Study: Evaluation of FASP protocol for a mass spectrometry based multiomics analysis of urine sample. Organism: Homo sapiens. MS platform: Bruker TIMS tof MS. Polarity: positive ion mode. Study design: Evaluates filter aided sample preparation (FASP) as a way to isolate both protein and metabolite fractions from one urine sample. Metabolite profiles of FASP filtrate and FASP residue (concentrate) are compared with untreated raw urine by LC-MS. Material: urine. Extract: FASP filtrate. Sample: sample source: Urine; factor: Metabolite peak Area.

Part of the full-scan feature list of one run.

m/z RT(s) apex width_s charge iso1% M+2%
276.177 322 1.9e3 4 - - -
316.146 322 1.8e3 9 - - -
243.052 323 5.1e3 4 1 23 -
341.043 323 3.5e3 6 - - -
241.115 323 2.3e3 5 - - -
179.054 323 2.2e3 6 - - -
164.036 323 2.0e3 6 - - -
359.092 323 2.0e3 4 - - -
205.094 323 1.9e3 9 - - -
143.032 324 9.4e3 6 - - -
278.066 324 3.3e3 6 - - -
369.074 324 2.1e3 8 1 32 -
298.082 324 2.1e3 5 - - -
113.058 324 2.1e3 6 - - -
154.048 324 9.6e3 5 1 8 -
319.062 324 8.5e3 6 1 18 -
330.078 324 6.6e3 6 - - -
151.121 324 3.5e3 5 - - -
160.095 324 3.4e3 5 - - -
238.104 324 3.2e3 5 - - -
273.056 324 2.0e3 5 - - -
247.071 324 2.0e3 6 - - -
180.062 324 1.9e3 5 - - -
326.155 324 1.9e3 4 - - -
326.083 325 7.2e3 5 1 15 -
116.069 325 6.6e3 7 - - -
267.131 325 6.5e3 4 - - -
182.077 325 6.0e3 6 - - -
311.069 325 4.3e3 6 - - -
217.102 325 3.9e3 5 - - -
395.140 325 3.6e3 4 - - -
357.172 325 2.9e3 4 - - -
347.092 325 2.8e3 6 1 27 -
196.142 325 7.7e3 5 1 13 -
209.089 325 6.2e3 6 1 13 -
376.228 325 6.0e3 4 1 19 -
178.087 325 5.5e3 5 - - -
196.094 325 4.9e3 5 - - -
304.146 325 4.2e3 5 1 24 -
270.189 325 2.7e3 7 - - -
609.769 325 2.5e3 5 2 70 -
231.167 325 2.3e3 4 - - -
368.093 325 2.3e3 5 - - -
100.074 325 2.0e3 5 - - -
393.164 326 5.1e3 5 1 22 -
409.202 326 4.6e3 5 - - -
200.069 326 2.9e3 6 - - -
207.110 326 2.0e3 5 - - -
114.053 326 1.9e3 9 - - -
84.043 326 1.7e3 7 - - -
453.192 327 3.4e3 5 1 20 -
436.223 327 3.4e3 5 1 25 -
242.663 327 2.2e3 4 - - -
303.140 327 2.0e3 5 - - -
361.064 327 1.8e3 15 - - -
249.082 327 6.5e3 5 - - -
316.171 327 6.2e3 6 1 23 -
307.161 327 6.0e3 4 1 22 -
132.064 327 5.0e3 6 - - -
334.107 327 4.7e3 5 1 15 -
263.099 327 4.4e3 12 - - -
198.068 327 3.0e3 4 - - -
247.107 327 2.5e3 6 - - -
538.218 327 2.4e3 3 - - -
505.222 327 2.1e3 5 1 27 -
236.014 327 1.9e3 8 - - -
314.087 327 1.7e3 6 - - -
623.245 328 5.3e3 3 1 29 -
432.164 328 3.9e3 4 1 21 -
260.055 328 2.7e3 5 - - -
474.184 328 2.5e3 3 - - -
340.219 328 2.0e3 5 - - -
135.028 328 1.9e3 5 - - -
322.128 328 6.0e3 5 1 19 -
171.063 328 5.4e3 5 1 14 -
386.139 328 5.3e3 6 1 24 -
210.109 328 3.6e3 6 - - -
107.048 328 3.4e3 3 - - -
559.210 328 3.1e3 3 - - -
366.114 328 1.9e3 5 - - -
135.042 328 1.8e3 6 - - -
153.053 329 3.6e3 6 - - -
79.053 329 3.3e3 3 - - -
169.070 329 2.8e3 5 - - -
225.084 329 2.6e3 5 - - -
57.044 329 1.8e3 5 - - -
214.032 329 5.8e3 7 1 15 -
139.000 329 5.6e3 8 - - -
202.104 329 5.0e3 6 1 16 -
332.166 329 4.7e3 5 1 26 -
237.120 329 4.3e3 5 - - -
445.176 329 3.7e3 4 1 24 -
426.144 329 1.8e3 6 - - -
356.129 329 1.8e3 5 - - -
242.097 330 8.2e3 6 1 12 -
326.105 330 5.5e3 5 - - -
168.027 330 5.2e3 8 - - -
231.081 330 4.9e3 5 - - -
90.054 330 3.9e3 5 - - -
184.094 330 3.0e3 6 - - -
196.022 330 1.7e3 8 - - -
311.167 330 1.7e3 4 - - -
129.053 331 9.4e3 5 - - -
305.082 331 4.6e3 6 1 13 -
169.047 331 4.6e3 4 - - -
292.081 331 3.7e3 6 1 15 -
366.172 331 1.8e3 4 - - -
196.142 331 8.1e3 4 1 13 -
367.059 331 7.5e3 5 1 17 -
282.141 331 7.0e3 4 - - -
61.039 331 5.1e3 8 - - -
220.094 331 3.8e3 5 - - -
362.104 331 3.2e3 4 1 27 -
298.093 331 3.1e3 4 - - -
306.162 331 2.9e3 5 - - -
517.180 331 2.7e3 4 1 34 -
304.172 331 1.9e3 4 - - -
314.156 332 6.1e3 5 - - -
389.151 332 4.4e3 5 1 19 -
379.081 332 4.2e3 5 1 16 -
339.089 332 3.3e3 5 - - -
285.131 332 3.0e3 5 - - -
303.067 332 2.4e3 6 - - -
215.136 332 4.8e3 4 1 14 -
286.136 332 3.3e3 6 - - -
388.119 332 2.2e3 6 - - -
393.200 332 2.0e3 4 - - -
230.099 332 2.0e3 5 - - -
340.096 332 2.0e3 6 - - -
410.100 332 1.9e3 5 - - -
198.073 333 9.0e3 5 1 11 -
216.084 333 7.6e3 5 - - -
318.162 333 4.1e3 5 1 19 -
272.121 333 4.1e3 4 1 20 -
319.132 333 3.5e3 5 - - -
186.089 333 3.1e3 4 - - -
361.112 333 2.9e3 6 - - -
250.068 333 2.2e3 4 - - -
234.094 334 7.5e3 5 - - -
224.125 334 6.2e3 4 1 26 -
245.060 334 5.2e3 5 - - -
243.131 334 4.6e3 5 - - -
261.120 334 3.8e3 8 - - -
203.115 334 3.5e3 4 - - -
248.111 334 3.3e3 5 - - -
292.151 334 2.9e3 5 - - -
267.094 334 2.6e3 5 - - -
53.013 334 2.5e3 5 - - -
319.130 334 2.5e3 6 - - -
283.071 334 2.4e3 8 - - -
390.134 334 1.8e3 11 - - -
213.095 334 7.5e3 6 - - -
170.078 334 6.2e3 7 - - -
376.166 334 5.7e3 5 1 20 -
437.150 334 5.6e3 5 1 20 -
310.172 334 4.9e3 5 - - -
150.075 334 3.4e3 4 - - -
212.089 334 2.5e3 11 - - -
437.205 334 2.0e3 5 - - -
55.017 334 1.9e3 5 - - -
67.028 335 6.6e3 5 - - -
42.033 335 4.9e3 5 - - -
163.059 335 4.2e3 5 - - -
269.146 335 3.3e3 6 1 23 -
230.045 335 2.7e3 6 - - -
62.059 335 2.3e3 7 - - -
210.158 335 2.1e3 5 - - -
315.187 335 6.9e3 4 1 16 -
235.077 335 5.1e3 5 - - -
110.070 335 4.8e3 5 - - -
124.037 335 4.6e3 7 - - -
152.032 335 3.2e3 8 - - -
231.167 335 2.8e3 4 - - -
137.080 335 2.4e3 5 - - -
251.135 335 2.4e3 6 - - -
360.123 335 2.2e3 11 - - -
434.138 335 2.2e3 5 - - -
263.135 335 2.1e3 6 - - -
318.114 335 2.0e3 6 - - -
361.167 336 4.8e3 13 1 20 -
370.108 336 4.6e3 5 1 22 -
69.044 336 3.9e3 5 - - -
459.101 336 3.5e3 5 1 25 -
83.059 336 3.3e3 4 - - -
283.162 336 2.2e3 5 - - -
224.100 336 2.2e3 5 - - -
129.064 336 6.2e3 6 - - -
147.074 336 4.6e3 7 - - -
285.123 336 4.4e3 5 - - -
195.110 336 4.2e3 5 - - -
235.104 336 3.4e3 7 - - -
412.153 336 3.1e3 5 - - -
244.151 336 2.9e3 5 - - -
290.156 336 2.8e3 6 1 23 -
377.024 336 2.7e3 7 - - -
423.193 336 2.4e3 3 - - -
240.120 336 2.0e3 7 - - -
289.121 336 1.8e3 6 - - -
263.099 337 8.3e3 6 1 19 -
314.088 337 6.9e3 5 1 17 -
165.136 337 6.5e3 5 - - -
551.227 337 6.4e3 4 1 31 -
192.099 337 6.2e3 5 - - -
236.088 337 4.6e3 7 1 22 -
84.080 337 4.3e3 4 - - -
241.115 337 3.9e3 5 - - -
158.094 337 3.8e3 5 - - -
152.068 337 3.6e3 6 - - -
363.036 337 3.0e3 7 1 24 -
107.048 337 2.9e3 7 - - -
177.100 337 2.8e3 6 - - -
94.064 337 2.7e3 3 - - -
228.110 337 2.3e3 5 - - -
227.136 337 2.3e3 5 - - -
82.064 337 2.3e3 5 - - -
391.989 337 2.0e3 5 - - -
80.048 337 1.9e3 6 - - -
392.995 337 1.7e3 6 - - -
259.198 338 5.2e3 4 1 16 -
222.071 338 2.8e3 4 - - -
171.046 338 2.8e3 8 - - -
53.002 338 2.6e3 10 - - -
132.079 338 2.4e3 4 - - -
583.193 338 2.4e3 5 1 22 -
146.094 338 2.3e3 5 - - -
330.161 338 2.2e3 10 - - -
496.143 338 2.1e3 4 1 32 -
208.130 338 6.3e3 6 - - -
206.040 338 5.4e3 4 - - -
535.232 338 5.4e3 4 1 33 -
176.105 338 4.5e3 5 - - -
226.087 338 3.5e3 3 - - -
290.192 338 2.4e3 5 - - -
156.075 338 2.2e3 5 - - -
527.228 339 4.1e3 3 1 27 -
328.134 339 2.5e3 4 - - -
84.043 339 2.5e3 6 - - -
459.166 339 2.4e3 6 1 38 -
243.167 339 2.4e3 4 - - -
398.126 339 2.0e3 4 1 34 -
299.156 339 4.2e3 5 1 22 -
315.151 339 3.5e3 5 - - -
295.123 339 3.0e3 5 - - -
273.141 339 2.4e3 6 - - -
269.108 339 2.3e3 8 - - -
526.097 339 1.9e3 4 - - -
229.115 340 8.4e3 6 1 12 -
373.094 340 4.5e3 6 1 26 -
344.140 340 3.6e3 7 - - -
382.108 340 1.9e3 4 - - -
287.120 340 1.9e3 4 - - -
222.110 340 1.9e3 7 - - -
362.151 340 9.5e3 7 1 19 9
348.172 340 4.3e3 6 - - -
292.117 340 3.8e3 4 - - -
70.028 340 3.8e3 6 - - -
381.074 340 3.8e3 6 - - -
226.115 340 3.4e3 4 - - -
166.048 340 2.6e3 5 - - -
406.155 340 2.4e3 4 - - -
46.065 340 2.4e3 23 - - -
210.073 340 2.4e3 5 - - -
445.141 340 2.0e3 3 - - -
297.177 340 2.0e3 6 - - -
326.155 340 1.9e3 6 - - -
540.113 341 6.8e3 4 1 25 -
132.100 341 4.6e3 7 - - -
272.121 341 4.0e3 5 - - -
354.077 341 3.4e3 6 - - -
334.157 341 2.8e3 6 - - -
504.213 341 2.3e3 4 - - -
86.095 341 7.7e3 11 - - -
311.156 341 5.3e3 5 1 22 -
183.063 341 5.1e3 6 - - -
270.076 341 2.7e3 4 - - -
605.211 341 2.6e3 4 - - -
184.094 341 2.2e3 6 - - -
225.122 341 2.1e3 13 - - -
231.058 341 1.8e3 14 - - -
391.226 341 1.8e3 5 - - -
376.118 342 5.6e3 6 1 23 -
143.116 342 4.8e3 6 - - -
230.009 342 4.7e3 5 - - -
356.093 342 4.7e3 6 - - -
250.107 342 4.5e3 5 1 19 -
409.166 342 4.4e3 5 1 23 -
359.091 342 4.0e3 6 - - -
294.098 342 3.7e3 7 - - -
233.081 342 2.9e3 4 - - -
551.201 342 2.6e3 4 1 31 -
150.053 342 2.5e3 6 - - -
69.033 343 3.8e3 6 - - -
68.049 343 3.2e3 7 - - -
98.059 343 2.8e3 7 - - -
169.058 343 2.3e3 8 - - -
244.151 343 2.1e3 6 - - -
284.019 343 2.4e3 6 - - -
288.130 343 2.2e3 5 - - -
204.084 343 1.7e3 6 - - -
292.098 344 9.2e3 5 1 17 -
584.258 344 7.8e3 5 1 28 8
411.134 344 3.1e3 5 1 28 -
300.176 344 2.0e3 6 - - -
60.080 344 1.9e3 7 - - -
199.141 344 1.8e3 7 - - -
352.098 344 7.3e3 6 - - -
187.141 344 5.2e3 5 1 14 -
330.143 344 2.8e3 5 - - -
366.133 344 1.9e3 6 - - -
214.141 344 1.9e3 4 - - -
178.120 344 1.8e3 6 - - -
224.125 345 7.6e3 5 - - -
375.182 345 3.3e3 8 - - -
176.068 345 2.5e3 7 - - -
143.014 345 1.8e3 5 - - -
215.136 345 1.8e3 6 - - -
301.045 345 1.7e3 6 - - -
187.178 346 4.5e3 4 - - -
204.156 346 3.0e3 4 - - -
261.214 346 2.4e3 5 - - -
186.146 346 2.3e3 4 - - -
502.062 346 2.1e3 5 - - -
312.142 346 2.1e3 3 - - -
361.098 346 7.3e3 4 1 19 -
288.177 346 4.4e3 5 1 20 -
329.112 346 3.1e3 4 1 31 -
387.182 346 2.7e3 5 - - -
115.073 346 1.7e3 5 - - -
368.092 347 5.1e3 6 - - -
368.140 347 3.7e3 6 1 28 -
302.083 347 2.6e3 6 - - -
328.171 347 2.5e3 6 - - -
237.157 347 2.2e3 3 - - -
286.161 347 2.1e3 6 - - -
505.171 347 8.4e3 5 1 23 -
274.161 347 5.8e3 5 - - -
238.115 347 4.1e3 5 - - -
136.060 347 3.8e3 5 - - -
278.107 347 3.3e3 5 1 25 -
291.104 347 3.2e3 4 - - -
309.114 347 2.8e3 4 - - -
215.088 347 2.1e3 8 - - -
359.140 347 1.8e3 6 - - -
255.094 348 7.2e3 7 1 17 -
393.122 348 6.0e3 4 1 26 -
133.084 348 5.7e3 6 - - -
331.095 348 5.2e3 5 1 16 -
210.121 348 4.5e3 5 - - -
238.068 348 4.0e3 7 - - -
176.035 348 2.8e3 6 - - -
182.041 348 2.7e3 5 - - -
627.138 348 2.6e3 4 1 28 -
358.156 348 2.5e3 5 - - -
168.111 348 2.4e3 5 - - -
84.043 348 2.3e3 5 - - -
151.084 348 2.2e3 4 - - -
42.033 348 2.0e3 6 - - -
312.151 348 1.8e3 5 - - -
84.080 348 1.7e3 8 - - -
230.045 348 1.7e3 6 - - -
375.207 348 6.2e3 5 1 17 -
277.076 348 4.0e3 6 - - -
243.167 348 3.6e3 5 1 21 -
357.197 348 3.3e3 6 - - -
69.044 348 2.8e3 5 - - -
234.074 348 2.2e3 9 - - -
517.196 348 1.9e3 5 1 36 -
486.190 348 1.7e3 5 - - -
126.053 349 7.6e3 6 - - -
342.082 349 5.2e3 5 1 20 -
269.146 349 4.9e3 5 1 20 -
241.115 349 2.7e3 11 - - -
367.145 349 2.5e3 7 - - -
339.066 349 2.1e3 6 - - -
219.045 349 1.8e3 6 - - -
324.065 349 1.8e3 3 - - -
318.162 350 4.6e3 5 1 17 -
448.188 350 3.8e3 4 1 29 -
407.179 350 3.7e3 4 1 23 -
472.121 350 3.2e3 6 1 21 -
190.084 350 2.8e3 6 - - -
346.182 350 2.8e3 5 - - -
351.103 350 2.5e3 12 - - -
192.100 350 2.2e3 9 - - -
378.111 350 1.9e3 6 - - -
364.064 350 1.7e3 5 - - -
300.139 350 6.5e3 5 1 16 -
237.073 350 5.6e3 6 - - -
208.094 350 3.5e3 6 - - -
336.143 350 2.7e3 5 1 36 -
221.089 350 2.0e3 13 - - -
309.177 350 1.8e3 8 - - -
401.176 350 1.8e3 6 1 39 -
72.080 351 5.8e3 6 - - -
389.150 351 4.7e3 6 - - -
45.033 351 3.6e3 6 - - -
173.053 351 3.0e3 6 - - -
315.152 351 1.8e3 5 - - -
218.039 351 7.5e3 6 - - -
334.171 351 7.0e3 7 1 27 -
